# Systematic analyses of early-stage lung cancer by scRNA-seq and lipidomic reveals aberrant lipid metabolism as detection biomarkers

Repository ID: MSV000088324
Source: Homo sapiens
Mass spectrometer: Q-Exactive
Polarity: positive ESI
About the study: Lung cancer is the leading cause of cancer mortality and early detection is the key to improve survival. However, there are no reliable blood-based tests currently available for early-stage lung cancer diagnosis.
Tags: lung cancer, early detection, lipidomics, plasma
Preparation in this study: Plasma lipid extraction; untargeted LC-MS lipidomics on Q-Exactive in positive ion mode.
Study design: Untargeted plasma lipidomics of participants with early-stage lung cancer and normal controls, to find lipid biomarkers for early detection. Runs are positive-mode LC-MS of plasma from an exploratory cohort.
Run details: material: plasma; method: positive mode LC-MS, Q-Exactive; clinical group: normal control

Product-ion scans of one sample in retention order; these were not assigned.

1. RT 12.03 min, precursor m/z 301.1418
peak_mz,int
91.9285,5
91.9340,4
93.0579,3
106.0658,10
301.1422,100

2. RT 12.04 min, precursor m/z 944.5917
peak_mz,int
86.0972,20
91.9328,12
120.9785,2
125.0002,11
143.8870,2
146.9821,2
184.0738,100
185.0771,3
326.0591,2
410.7604,2
497.8529,2
872.6201,2
876.5814,2
908.6089,7

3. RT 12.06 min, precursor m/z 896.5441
peak_mz,int
81.0705,4
86.0972,47
91.0551,5
91.9275,6
91.9338,12
125.0003,11
146.9823,48
184.0739,100
185.0774,4
645.4847,37
646.4877,14
769.4722,8
828.5540,74
829.5563,27

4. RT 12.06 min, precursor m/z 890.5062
peak_mz,int
71.0738,3
73.0291,1
84.9119,1
86.0972,28
91.9309,6
98.9848,1
104.1076,2
125.0003,14
146.9818,1
184.0738,100
185.0771,5
478.3311,1
832.5746,3
890.5106,12

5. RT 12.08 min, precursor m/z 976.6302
peak_mz,int
71.0737,1
86.0972,20
91.9277,2
91.9335,2
104.1076,1
125.0002,11
184.0738,100
185.0776,3
918.5782,21
919.5795,10

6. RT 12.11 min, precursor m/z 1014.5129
peak_mz,int
71.0738,1
86.0972,23
91.9314,8
98.9847,1
104.1075,1
125.0003,12
146.9822,1
184.0738,100
185.0773,6
978.5421,1
1014.5181,11

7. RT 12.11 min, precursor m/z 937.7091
peak_mz,int
71.0735,1
86.0972,19
91.9290,8
102.1282,1
115.0569,1
125.0002,10
132.9055,6
159.9714,1
184.0738,100
185.0778,4
659.8125,1
806.5706,22
807.5771,10

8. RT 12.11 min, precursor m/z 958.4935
peak_mz,int
68.0196,2
86.0972,32
91.9281,11
91.9343,5
125.0006,16
184.0739,100
198.9670,3
478.3334,3
794.8575,3
890.5144,3
900.4470,17

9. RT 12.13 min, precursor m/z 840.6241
peak_mz,int
60.0817,3
71.0736,1
86.0972,15
125.0002,8
184.0738,100
185.0776,2
782.5712,14
783.5755,5

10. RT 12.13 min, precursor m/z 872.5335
peak_mz,int
71.0739,3
86.0972,21
90.0294,2
91.9305,11
125.0003,12
146.9827,5
184.0739,100
186.8734,2
283.2641,15
473.2249,3
729.5453,3
777.9706,3
804.5489,6
872.5303,5

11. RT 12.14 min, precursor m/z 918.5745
peak_mz,int
71.0738,2
86.0972,20
98.9848,1
104.1077,2
125.0003,12
184.0471,1
184.0738,100
185.0774,3
918.5779,16

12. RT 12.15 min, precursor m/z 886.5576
peak_mz,int
71.0737,1
86.0972,18
91.9336,2
104.1077,1
125.0003,10
146.9822,3
184.0738,100
185.0776,5
341.3056,2
627.5339,3
645.4833,2
827.5807,3
828.5215,11
829.5231,4

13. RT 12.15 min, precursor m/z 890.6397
peak_mz,int
71.0738,2
84.9120,1
86.0972,23
91.9309,2
104.1079,2
125.0004,12
184.0739,100
185.0776,4
198.9680,1
367.1953,1
478.3304,2
832.5919,10
833.5947,3

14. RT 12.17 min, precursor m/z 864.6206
peak_mz,int
60.0817,3
71.0739,1
86.0972,17
104.1077,1
125.0002,9
184.0738,100
185.0772,3
264.2690,2
265.2732,1
806.5712,16
807.5757,5

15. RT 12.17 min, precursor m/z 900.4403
peak_mz,int
71.0737,2
86.0972,19
98.9849,1
125.0002,12
184.0738,100
185.0776,5
601.5177,1
900.4398,7

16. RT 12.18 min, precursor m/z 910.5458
peak_mz,int
79.0550,3
81.0707,3
86.0972,19
91.9301,6
104.1076,4
125.0004,11
184.0738,100
283.0194,31
284.0218,2
649.5132,4
650.5169,4
816.6113,3
852.5797,4
910.5437,12

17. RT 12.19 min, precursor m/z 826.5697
peak_mz,int
60.0817,3
71.0738,1
86.0972,19
104.1077,2
125.0003,10
184.0737,100
185.0772,3
826.5739,11

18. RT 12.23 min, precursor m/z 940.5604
peak_mz,int
86.0970,25
91.9292,13
125.0002,6
146.9818,7
184.0737,100
231.2936,5
253.2368,5
685.5372,26
811.7859,5
881.4833,8
940.5623,32

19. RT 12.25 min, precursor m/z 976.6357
peak_mz,int
86.0972,19
91.9274,3
91.9336,6
125.0002,9
184.0738,100
185.0772,4
303.8992,1
729.8771,1
918.5768,27
919.5711,7

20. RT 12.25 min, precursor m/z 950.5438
peak_mz,int
71.0737,1
86.0972,21
91.9329,3
98.9847,1
104.1074,1
125.0003,12
184.0738,100
185.0775,8
290.0564,2
950.5430,7

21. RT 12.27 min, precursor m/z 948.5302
peak_mz,int
71.0737,2
86.0972,22
91.9283,2
98.9847,2
104.1077,2
125.0002,12
184.0738,100
185.0769,5
876.5997,1
912.5565,2
948.5346,10

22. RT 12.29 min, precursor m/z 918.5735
peak_mz,int
71.0739,2
86.0972,19
91.9306,1
98.9846,1
104.1077,2
125.0004,11
184.0738,100
185.0774,4
918.5767,8

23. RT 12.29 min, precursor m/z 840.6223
peak_mz,int
60.0817,3
71.0737,1
86.0972,16
104.1077,1
125.0002,9
184.0738,100
185.0772,2
198.0897,1
782.5707,13
783.5734,4

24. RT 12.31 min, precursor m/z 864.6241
peak_mz,int
60.0817,3
67.0551,3
71.0865,2
81.0707,4
86.0972,17
95.0862,4
104.1072,1
125.0002,10
184.0738,100
185.0773,3
603.5364,8
604.5394,7
806.5701,15
807.5729,5

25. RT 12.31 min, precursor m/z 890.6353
peak_mz,int
71.0737,2
86.0972,19
91.9310,2
98.9845,1
104.1075,1
125.0002,10
184.0736,100
185.0774,4
832.5887,11
833.5900,4

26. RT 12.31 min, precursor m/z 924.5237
peak_mz,int
71.0738,2
86.0972,20
87.1002,1
98.9848,1
104.1077,2
125.0003,12
184.0738,100
185.0773,6
186.0787,1
924.5259,12

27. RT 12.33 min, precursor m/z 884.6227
peak_mz,int
71.0740,1
81.0706,2
86.0972,17
91.9298,3
104.1076,2
125.0001,8
184.0738,100
185.0771,4
283.0198,10
782.5694,1
826.5728,11
827.5742,6

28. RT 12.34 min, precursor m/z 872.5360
peak_mz,int
71.0739,2
86.0972,34
87.1007,2
91.9317,11
125.0004,9
146.9822,26
184.0739,100
185.0775,7
313.2749,2
621.4881,17
622.4878,6
745.4804,3
804.5529,33
805.5640,11

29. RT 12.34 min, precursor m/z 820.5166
peak_mz,int
60.0816,4
71.0738,4
86.0972,34
91.9270,2
91.9333,6
125.0002,10
162.9559,9
184.0738,100
185.0774,4
630.5893,1
761.4540,9
762.4504,1
820.5285,18

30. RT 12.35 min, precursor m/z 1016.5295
peak_mz,int
71.0737,3
86.0972,20
91.9291,2
98.9847,3
104.1076,1
125.0003,14
184.0738,100
185.0774,4
1016.5272,15

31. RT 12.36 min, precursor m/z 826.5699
peak_mz,int
60.0817,3
71.0737,1
86.0972,17
104.1076,1
125.0002,10
184.0737,100
185.0773,3
826.5737,11

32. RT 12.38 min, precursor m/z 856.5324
peak_mz,int
60.0817,3
71.0738,2
86.0972,20
104.1075,2
125.0003,11
184.0737,100
185.0772,5
568.3407,1
784.5863,4
785.5892,2
820.5629,2
856.5427,3

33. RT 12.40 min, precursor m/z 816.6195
peak_mz,int
60.0817,3
71.0738,1
86.0972,16
104.1075,1
125.0003,9
184.0476,1
184.0737,100
185.0773,3
758.5708,13
759.5745,5

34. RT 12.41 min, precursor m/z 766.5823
peak_mz,int
60.0817,4
71.0737,2
81.0706,2
86.0972,19
91.9307,1
95.0861,1
104.1075,2
125.0003,11
146.9823,1
184.0738,100
185.0774,3
624.5110,3
625.5153,3
766.5770,8

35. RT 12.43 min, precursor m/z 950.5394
peak_mz,int
71.0739,2
86.0972,20
91.9327,2
98.9846,2
104.1076,2
125.0002,12
184.0736,100
185.0771,6
876.5779,2
877.5828,1
878.5861,1
913.5519,1
914.5642,3
950.5369,8

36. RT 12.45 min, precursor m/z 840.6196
peak_mz,int
60.0818,3
71.0738,1
86.0972,17
91.9297,2
104.1077,1
125.0004,8
184.0739,100
185.0773,3
782.5708,15
783.5786,5

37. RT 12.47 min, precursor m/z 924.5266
peak_mz,int
71.0738,2
86.0972,20
87.1004,1
98.9848,1
104.1075,2
125.0003,12
184.0738,100
185.0773,5
924.5253,12

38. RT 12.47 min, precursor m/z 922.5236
peak_mz,int
71.0738,2
86.0972,18
98.9847,1
104.1077,1
125.0003,13
184.0738,100
185.0773,3
922.5276,13

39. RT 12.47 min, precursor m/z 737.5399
peak_mz,int
60.0817,3
86.0972,17
91.9299,1
104.1077,4
125.0003,8
184.0737,100
185.0772,4
280.2641,2
554.4708,14
555.4733,3
678.4648,2
737.5359,3

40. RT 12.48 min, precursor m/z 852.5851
peak_mz,int
60.0817,4
86.0972,18
125.0003,11
184.0738,100
185.0779,3
852.5898,12

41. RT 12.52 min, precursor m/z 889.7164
peak_mz,int
67.0552,1
81.0708,1
86.0972,21
91.9320,4
93.0709,1
95.0865,3
125.0001,9
184.0738,100
185.0771,3
629.5516,7
630.5532,3
758.5712,17
759.5735,6

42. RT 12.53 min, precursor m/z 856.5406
peak_mz,int
60.0817,4
71.0739,1
86.0972,19
91.9336,1
104.1076,2
125.0003,10
184.0739,100
185.0773,3
784.5867,7
785.5884,2
820.5610,3
821.5620,1
856.5411,5

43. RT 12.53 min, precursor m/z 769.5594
peak_mz,int
60.0817,3
67.0550,1
81.0705,2
86.0972,21
95.0861,2
104.1075,2
125.0003,11
146.9822,5
184.0738,100
185.0773,4
196.0735,3
627.5236,2
758.5682,2
759.5697,2

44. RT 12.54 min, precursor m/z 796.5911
peak_mz,int
60.0817,4
71.0737,2
86.0972,22
104.1075,2
125.0002,10
162.9562,5
184.0738,100
185.0777,5
196.0738,3
737.4586,3

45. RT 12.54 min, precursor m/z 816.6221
peak_mz,int
60.0817,3
86.0972,16
91.9301,1
104.1074,1
125.0003,8
184.0738,100
185.0775,3
758.5706,17
759.5748,6

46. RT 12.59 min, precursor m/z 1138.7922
peak_mz,int
91.9319,47
107.0500,41
163.1120,45
199.0753,20
219.1750,23
255.1382,27
267.1234,100
297.1483,25
323.1857,59
415.1743,45
471.2395,38
489.2475,20
527.3029,35
545.3120,40

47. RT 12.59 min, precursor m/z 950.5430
peak_mz,int
71.0738,1
86.0973,22
91.9328,4
98.9852,1
104.1076,1
125.0003,15
184.0738,100
185.0773,6
268.8474,1
696.0805,1
950.5439,8

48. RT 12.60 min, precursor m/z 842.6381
peak_mz,int
60.0817,3
86.0972,14
104.1075,1
125.0003,8
184.0738,100
185.0775,3
784.5867,15
785.5882,5

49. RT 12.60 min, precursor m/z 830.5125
peak_mz,int
60.0817,4
71.0738,2
86.0972,21
91.9305,1
104.1078,2
125.0003,11
146.9822,4
184.0738,100
185.0773,3
647.5032,2
771.4932,1

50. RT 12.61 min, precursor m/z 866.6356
peak_mz,int
60.0817,3
71.0738,1
86.0972,17
104.1076,1
125.0002,9
184.0738,100
185.0773,3
808.5863,15
809.5901,5

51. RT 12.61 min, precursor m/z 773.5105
peak_mz,int
60.0817,4
67.0552,2
69.0709,2
81.0708,3
86.0972,19
95.0864,3
109.1018,2
125.0003,10
139.0159,3
184.0739,100
185.0774,4
198.0896,11
405.2788,2
407.2752,2

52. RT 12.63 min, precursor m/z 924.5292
peak_mz,int
71.0737,2
86.0972,20
91.9333,2
98.9848,2
104.1075,2
125.0004,12
184.0738,100
185.0773,6
924.5247,14

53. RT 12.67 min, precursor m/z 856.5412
peak_mz,int
60.0817,4
71.0737,2
86.0972,22
91.9297,1
98.9849,1
104.1076,1
125.0003,10
146.9823,3
184.0738,100
185.0774,5
784.5809,2
856.5385,4

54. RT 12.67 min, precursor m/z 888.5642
peak_mz,int
71.0738,1
86.0972,18
91.9277,2
91.9339,4
104.1076,5
125.0002,9
146.9823,1
184.0738,100
185.0769,4
806.5579,4
830.5244,15
831.5195,6

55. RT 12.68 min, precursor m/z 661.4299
peak_mz,int
57.0709,40
91.9318,14
136.0623,76
325.0636,19
381.1253,50
382.1277,7
437.1888,69
438.1901,14
493.2522,100
494.2541,20
549.3139,90
550.3170,20
605.3769,50
606.3773,21

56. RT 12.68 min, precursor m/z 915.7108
peak_mz,int
71.0738,1
86.0972,19
125.0000,8
146.9817,2
184.0738,100
185.0770,5
780.5507,1
784.5851,16
785.5925,6
858.5350,3

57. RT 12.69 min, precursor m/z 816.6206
peak_mz,int
60.0817,3
71.0738,1
86.0971,16
104.1076,1
125.0002,8
184.0737,100
185.0772,3
361.2740,2
758.5703,14
759.5739,5

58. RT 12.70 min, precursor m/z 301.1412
peak_mz,int
69.0483,5
91.9310,24
93.0581,8
106.0659,30
301.1422,100

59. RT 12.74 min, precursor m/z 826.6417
peak_mz,int
60.0817,3
86.0972,16
104.1074,2
125.0002,9
184.0737,100
185.0773,4
768.5912,12
769.5948,4

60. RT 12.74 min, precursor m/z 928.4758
peak_mz,int
71.0737,2
86.0972,21
87.1003,2
104.1075,2
125.0003,12
184.0738,100
185.0771,5
928.4754,10

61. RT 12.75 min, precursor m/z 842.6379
peak_mz,int
60.0817,3
86.0972,15
91.9329,1
104.1076,1
125.0003,9
184.0738,100
185.0775,3
784.5867,14
785.5893,5

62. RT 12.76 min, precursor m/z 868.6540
peak_mz,int
71.0737,1
86.0972,17
104.1080,1
125.0002,10
184.0738,100
185.0775,4
810.6019,15
811.6059,6

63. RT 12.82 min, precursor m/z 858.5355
peak_mz,int
60.0817,4
67.0550,2
71.0738,2
86.0972,25
87.1004,3
125.0003,10
146.9821,13
184.0738,100
185.0772,7
186.0788,2
674.5228,5
675.5272,2
798.5160,4
799.5108,1

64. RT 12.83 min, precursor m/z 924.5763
peak_mz,int
67.0551,5
71.0736,7
86.0972,46
91.9282,6
125.0004,12
146.9821,41
184.0739,100
185.0765,6
651.5321,5
673.5184,37
674.5247,11
797.5091,10
856.5842,73
857.5879,25

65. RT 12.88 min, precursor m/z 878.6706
peak_mz,int
71.0738,2
86.0972,21
88.1127,3
91.9321,2
95.0862,1
104.1074,2
125.0003,9
146.9820,8
184.0738,100
185.0770,4
657.5441,3
658.5514,3
820.6236,12
821.6237,5

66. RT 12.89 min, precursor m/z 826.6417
peak_mz,int
60.0817,3
71.0738,1
86.0972,16
104.1076,2
125.0003,8
146.9822,1
184.0738,100
185.0775,3
768.5917,14
769.5942,5

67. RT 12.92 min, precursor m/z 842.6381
peak_mz,int
60.0817,4
67.0550,1
71.0737,2
86.0973,16
91.9323,2
104.1078,2
125.0003,8
146.9824,2
184.0739,100
185.0768,3
784.5879,14
785.5928,5

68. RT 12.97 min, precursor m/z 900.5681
peak_mz,int
82.0135,3
86.0971,37
91.9310,4
122.1571,3
125.0005,11
146.9822,32
184.0740,100
185.0780,5
569.0555,3
649.5203,25
650.5248,5
748.7719,4
832.5872,42
833.5851,16

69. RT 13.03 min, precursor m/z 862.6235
peak_mz,int
60.0816,4
71.0739,1
86.0971,20
104.1076,3
125.0002,12
184.0738,100
185.0769,5
862.6157,4

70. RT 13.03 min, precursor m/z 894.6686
peak_mz,int
71.0737,1
86.0972,18
91.9322,3
104.1077,2
125.0002,9
184.0737,100
185.0775,4
836.6167,15
837.6201,6

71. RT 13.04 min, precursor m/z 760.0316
peak_mz,int
60.0817,3
86.0972,16
104.1076,1
125.0003,9
184.0737,100

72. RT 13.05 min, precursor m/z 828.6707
peak_mz,int
59.0611,1
60.0817,4
86.0972,18
91.9274,2
91.9330,4
125.0000,8
184.0738,100
185.0777,5
720.1602,1
770.6064,10
771.6121,2

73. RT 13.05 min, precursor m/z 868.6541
peak_mz,int
86.0972,16
104.1076,1
125.0002,9
184.0737,100
185.0773,3
810.6019,16
811.6059,5

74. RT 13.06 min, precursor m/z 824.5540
peak_mz,int
60.0816,4
71.0738,3
86.0972,32
91.9326,7
104.1073,1
125.0002,9
139.0155,2
159.1176,1
162.9557,10
184.0738,100
185.0776,6
198.0892,16
765.4830,6
824.5606,16

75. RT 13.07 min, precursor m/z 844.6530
peak_mz,int
60.0816,3
71.0737,1
86.0972,16
91.9329,1
104.1078,1
125.0002,9
184.0737,100
185.0772,3
786.6018,16
787.6061,6

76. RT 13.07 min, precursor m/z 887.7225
peak_mz,int
71.0737,1
86.0972,20
91.9322,6
104.1077,2
125.0003,8
184.0737,100
185.0774,6
786.6050,13
787.6000,5

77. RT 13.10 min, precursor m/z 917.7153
peak_mz,int
86.0972,17
91.9287,4
91.9349,1
104.1077,2
125.0002,8
184.0738,100
185.0771,2
627.5366,6
786.6025,21
787.6048,7

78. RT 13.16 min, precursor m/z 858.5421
peak_mz,int
60.0816,3
71.0737,2
81.0707,1
86.0972,23
91.9320,2
95.0860,1
125.0002,10
146.9821,8
184.0737,100
185.0775,4
675.5346,3
799.5195,3

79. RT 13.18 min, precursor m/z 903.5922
peak_mz,int
71.0738,3
81.0707,2
86.0972,22
104.1078,3
125.0001,10
146.9819,13
184.0737,100
185.0776,4
786.6012,9
787.5967,1
834.5992,9
835.6030,9
885.5980,9
886.6057,2

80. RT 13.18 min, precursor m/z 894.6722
peak_mz,int
86.0972,16
91.9335,2
98.9848,1
104.1076,1
125.0004,9
184.0739,100
185.0777,3
603.5358,2
836.6180,17
837.6226,6

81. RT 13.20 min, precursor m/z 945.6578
peak_mz,int
71.0738,3
86.0972,20
98.9849,1
104.1078,3
125.0002,12
146.9819,5
184.0738,100
185.0776,4
808.5797,4
809.5810,4
813.6138,4
814.6179,1
945.6558,4

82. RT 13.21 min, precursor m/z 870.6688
peak_mz,int
86.0972,15
104.1076,1
125.0003,9
184.0737,100
185.0773,3
812.6178,16
813.6202,6

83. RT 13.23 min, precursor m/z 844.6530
peak_mz,int
60.0817,3
71.0737,1
86.0972,15
91.9319,1
104.1074,1
125.0002,8
184.0738,100
185.0773,3
786.6017,15
787.6052,4

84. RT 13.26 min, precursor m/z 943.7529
peak_mz,int
71.0738,2
86.0972,20
91.9287,3
91.9340,2
125.0002,10
132.9058,3
146.9818,8
184.0738,100
185.0779,3
625.5171,1
808.5840,9
812.6172,24
813.6174,9

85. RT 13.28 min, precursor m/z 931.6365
peak_mz,int
71.0737,3
86.0972,23
91.9316,3
98.9847,1
104.1077,3
125.0003,12
184.0738,100
185.0772,4
813.6224,1
872.6458,1
873.6543,1
913.6358,7
914.6299,3
931.6345,3

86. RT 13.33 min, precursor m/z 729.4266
peak_mz,int
59.0613,8
184.0739,20
197.0122,9
198.9910,9
213.0062,12
214.9861,30
229.0017,42
265.0742,9
279.0910,6
281.0695,10
297.0644,7
303.1808,16
427.2521,100
428.2549,23

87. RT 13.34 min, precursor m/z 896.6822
peak_mz,int
71.0737,1
86.0972,18
87.1005,1
98.9849,1
104.1076,1
125.0002,9
184.0737,100
185.0773,4
838.6332,16
839.6363,7

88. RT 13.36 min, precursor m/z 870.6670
peak_mz,int
86.0972,16
91.9321,1
104.1076,1
125.0002,9
184.0737,100
185.0774,3
812.6174,16
813.6206,6

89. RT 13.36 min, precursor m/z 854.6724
peak_mz,int
60.0817,3
71.0737,1
86.0972,16
104.1077,2
125.0002,8
184.0737,100
185.0774,3
796.6226,14
797.6249,5

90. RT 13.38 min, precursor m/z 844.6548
peak_mz,int
59.0613,1
60.0817,4
86.0972,17
91.9316,1
104.1079,1
125.0002,9
146.9822,1
184.0737,100
185.0772,3
786.6023,16
787.6050,6

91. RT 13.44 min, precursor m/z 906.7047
peak_mz,int
86.0972,18
88.1127,2
91.9309,3
104.1076,2
125.0003,10
184.0738,100
185.0766,3
848.6540,12
849.6557,5
889.5470,3
